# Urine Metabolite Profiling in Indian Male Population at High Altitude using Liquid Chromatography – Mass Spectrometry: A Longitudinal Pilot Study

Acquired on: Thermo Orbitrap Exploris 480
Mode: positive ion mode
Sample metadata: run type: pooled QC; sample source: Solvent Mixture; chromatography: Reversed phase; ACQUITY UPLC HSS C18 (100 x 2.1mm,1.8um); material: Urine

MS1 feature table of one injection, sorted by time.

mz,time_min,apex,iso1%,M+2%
384.1884,1.71,2.3e6,29,-
319.1140,1.71,2.1e6,-,-
154.0693,1.72,4.9e6,-,-
149.0268,1.72,3.3e6,-,-
398.1928,1.72,3.2e6,-,-
111.0918,1.72,2.1e6,-,-
270.1564,1.74,7.1e6,10,-
484.1490,1.74,4.1e6,-,-
132.1020,1.74,4.0e6,-,-
591.0911,1.74,3.0e6,-,-
148.0470,1.74,2.4e6,-,-
119.0162,1.76,1.6e7,4,5
157.0973,1.76,1.4e7,8,-
433.2300,1.76,1.1e7,20,-
255.0745,1.76,8.0e6,-,-
136.0395,1.76,5.8e6,-,-
455.2120,1.76,5.3e6,15,-
129.1024,1.76,5.3e6,-,-
171.1130,1.76,5.1e6,-,-
115.0867,1.76,4.9e6,-,-
546.1715,1.76,4.8e6,-,-
139.0868,1.76,2.9e6,-,-
101.0056,1.76,2.2e6,-,-
262.1764,1.76,2.2e6,-,-
330.1776,1.77,7.8e6,13,-
184.0970,1.77,4.5e6,-,-
169.0353,1.77,2.4e6,-,-
269.0884,1.77,2.3e6,-,-
160.1082,1.77,2.2e6,-,-
563.2676,1.77,2.2e6,-,-
254.0887,1.79,6.9e6,10,-
157.0609,1.79,5.3e6,-,-
184.0600,1.79,2.1e6,-,-
212.1032,1.80,1.5e7,-,-
154.0630,1.80,4.0e6,-,-
463.1244,1.80,3.3e6,-,-
383.1311,1.80,3.1e6,-,-
300.1081,1.80,2.6e6,-,-
436.1753,1.80,2.4e6,-,-
164.0378,1.80,2.1e6,-,-
127.0391,1.82,1.4e7,6,-
237.0873,1.82,7.1e6,10,-
171.0879,1.82,6.0e6,-,-
265.0856,1.82,5.6e6,9,-
159.0918,1.82,4.6e6,-,-
199.0828,1.82,4.1e6,-,-
203.1505,1.82,2.3e6,-,-
146.0602,1.82,2.0e6,-,-
166.0500,1.84,1.3e7,16,-
437.2038,1.84,1.2e7,21,-
273.1085,1.84,1.2e7,15,-
264.0904,1.84,5.7e6,-,-
301.1398,1.84,4.9e6,-,-
306.1088,1.84,2.9e6,-,-
473.2249,1.84,2.3e6,-,-
440.1493,1.85,9.9e6,24,-
158.0602,1.85,7.2e6,-,-
255.0979,1.85,6.5e6,12,-
493.1937,1.85,6.0e6,21,-
230.1138,1.85,4.6e6,-,-
295.1227,1.85,4.5e6,15,-
157.0762,1.85,4.2e6,-,-
178.0535,1.85,3.7e6,-,-
224.1284,1.85,3.6e6,-,-
112.0394,1.85,3.5e6,-,-
204.0658,1.85,2.0e6,-,-
520.1425,1.87,1.5e7,21,8
242.0461,1.87,7.8e6,9,-
138.0915,1.87,4.4e6,-,-
322.0394,1.87,4.1e6,-,-
155.0817,1.87,3.6e6,-,-
121.0649,1.87,3.1e6,-,-
148.0395,1.87,3.1e6,-,-
152.0320,1.87,2.8e6,-,-
295.0905,1.87,2.7e6,-,-
348.1294,1.87,2.6e6,-,-
258.0200,1.87,2.3e6,-,-
477.1987,1.87,2.3e6,-,-
162.0221,1.88,1.8e7,7,4
375.1152,1.88,1.7e7,17,-
160.1334,1.88,4.6e6,-,-
259.0751,1.88,4.0e6,-,-
152.0708,1.90,4.3e6,-,-
229.1646,1.90,2.4e6,-,-
338.0133,1.90,2.3e6,-,-
180.0882,1.92,1.1e7,10,-
215.1028,1.92,5.7e6,-,-
521.1300,1.92,4.7e6,-,-
169.0610,1.92,3.4e6,-,-
140.0708,1.92,2.8e6,-,-
205.0532,1.93,8.7e6,12,-
230.1521,1.93,8.2e6,9,-
162.0585,1.93,3.8e6,-,-
166.0507,1.93,3.4e6,-,-
145.0319,1.93,2.9e6,-,-
102.1278,1.95,1.8e7,-,-
211.1080,1.97,7.6e6,-,-
254.1114,1.97,3.7e6,14,-
171.1130,1.97,2.4e6,-,-
215.1029,1.98,1.7e7,10,-
174.1490,1.98,1.1e7,-,-
315.1779,1.98,7.2e6,15,-
173.0923,1.98,5.2e6,-,-
176.0920,1.98,4.3e6,-,-
453.2020,1.98,4.3e6,19,-
285.1812,1.98,2.3e6,-,-
348.1406,1.98,2.1e6,-,-
463.2517,1.98,2.0e6,-,-
187.1079,2.00,1.1e7,9,-
271.2020,2.00,4.5e6,19,-
218.1026,2.00,4.4e6,19,-
346.0552,2.00,3.8e6,-,-
240.0846,2.00,3.1e6,-,-
183.1130,2.00,3.0e6,-,-
190.1440,2.00,2.4e6,-,-
345.1886,2.00,2.1e6,-,-
144.0657,2.01,9.3e6,10,-
170.0814,2.01,5.3e6,-,-
100.0758,2.01,4.9e6,-,-
161.0923,2.01,2.3e6,-,-
269.1500,2.03,1.2e7,13,-
166.0725,2.03,1.0e7,-,-
180.0657,2.03,7.3e6,-,-
152.0708,2.03,4.1e6,-,-
298.1150,2.03,3.3e6,-,-
142.0864,2.03,2.7e6,-,-
509.2284,2.03,2.0e6,72,-
233.1135,2.05,8.1e6,11,-
139.0503,2.05,6.5e6,-,-
165.0660,2.06,1.5e7,9,3
575.1950,2.06,4.2e6,26,-
160.0758,2.06,2.8e6,-,-
160.0969,2.06,2.5e6,-,-
181.0498,2.06,2.5e6,-,-
322.1071,2.08,3.9e6,25,-
293.0749,2.08,3.8e6,-,-
206.1026,2.08,3.5e6,14,-
180.0691,2.08,2.8e6,-,-
139.0504,2.09,1.5e7,6,-
218.0485,2.09,3.3e6,-,-
188.1284,2.09,3.0e6,-,-
112.0758,2.09,2.5e6,-,-
504.1943,2.09,2.5e6,-,-
121.0721,2.11,1.2e7,-,-
316.0966,2.11,1.1e7,15,4
144.0657,2.11,1.0e7,-,-
248.0591,2.11,4.3e6,11,-
394.1351,2.11,2.7e6,-,-
112.0394,2.11,2.6e6,-,-
160.0759,2.13,7.4e6,13,-
265.0856,2.13,4.2e6,-,-
177.1025,2.13,3.2e6,13,-
337.1474,2.13,2.9e6,-,-
315.1654,2.14,5.5e6,13,-
160.0428,2.14,4.3e6,-,-
204.0869,2.14,3.7e6,-,-
509.1921,2.14,2.8e6,-,-
180.1022,2.14,2.5e6,-,-
396.1594,2.14,2.5e6,-,-
264.0904,2.14,2.2e6,-,-
152.0320,2.16,9.9e6,6,-
146.0816,2.16,8.0e6,-,-
258.0200,2.16,7.2e6,12,11
202.0713,2.16,5.7e6,11,-
461.1030,2.16,5.4e6,23,-
217.1550,2.16,3.0e6,-,-
477.0681,2.16,2.9e6,-,-
265.1223,2.16,2.9e6,-,-
183.0515,2.18,1.4e7,8,-
112.0394,2.18,1.3e7,5,23
178.0535,2.18,8.0e6,-,-
194.1038,2.18,5.4e6,10,-
184.0429,2.18,4.0e6,-,-
202.0535,2.18,3.9e6,-,-
333.1232,2.18,3.5e6,17,25
142.0323,2.18,2.5e6,-,-
307.1227,2.19,1.0e7,13,4
199.1079,2.19,7.7e6,-,-
129.0548,2.19,7.7e6,8,-
376.0927,2.19,4.9e6,-,-
150.0915,2.19,4.8e6,-,-
183.1129,2.19,4.3e6,-,-
334.1137,2.19,3.9e6,22,-
241.1186,2.19,3.7e6,11,-
158.0813,2.19,2.8e6,-,-
240.1346,2.19,2.3e6,-,-
168.1021,2.19,2.1e6,-,-
151.0755,2.21,5.9e6,-,-
157.0973,2.21,3.0e6,-,-
510.1473,2.21,2.8e6,30,-
431.1491,2.21,2.7e6,-,-
239.1004,2.21,2.6e6,-,-
146.0813,2.22,1.3e7,-,-
212.0920,2.22,8.5e6,13,-
180.0657,2.22,7.7e6,-,-
195.0654,2.22,3.1e6,-,-
547.1599,2.22,2.1e6,-,-
101.0598,2.22,2.0e6,-,-
286.1289,2.24,1.5e7,17,-
539.1878,2.24,1.4e7,33,6
